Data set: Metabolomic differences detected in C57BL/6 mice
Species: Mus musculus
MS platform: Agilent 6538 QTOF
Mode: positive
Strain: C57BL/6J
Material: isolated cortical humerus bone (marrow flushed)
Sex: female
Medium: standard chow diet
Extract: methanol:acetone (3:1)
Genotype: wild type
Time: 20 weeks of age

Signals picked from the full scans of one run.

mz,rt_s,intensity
222.843,1195,1.6e3
217.103,1196,4.4e3
114.951,1198,5.7e3
250.873,1198,2.9e3
111.940,1198,2.5e3
174.148,1198,2.2e3
301.134,1198,1.5e3
108.957,1199,4.1e3
133.004,1199,2.2e3
105.068,1199,1.4e3
153.909,1199,1.4e3
102.053,1200,4.4e3
167.913,1202,1.4e3
295.147,1203,2.3e3
99.998,1203,1.9e3
215.083,1203,1.4e3
158.972,1204,4.7e3
150.908,1204,1.9e3
121.968,1204,1.5e3
115.956,1206,7.3e3
137.962,1206,2.9e3
139.002,1206,2.4e3
150.912,1206,2.2e3
195.909,1206,2.0e3
132.899,1208,3.4e3
191.933,1208,2.1e3
205.905,1208,1.6e3
110.067,1208,1.3e3
246.900,1210,2.6e3
270.912,1210,1.6e3
120.964,1213,6.2e3
226.896,1215,2.8e3
285.276,1215,2.3e3
240.953,1215,2.0e3
110.056,1215,1.5e3
248.888,1215,1.3e3
158.976,1217,4.4e3
111.940,1217,2.0e3
250.878,1217,1.9e3
143.991,1218,2.5e3
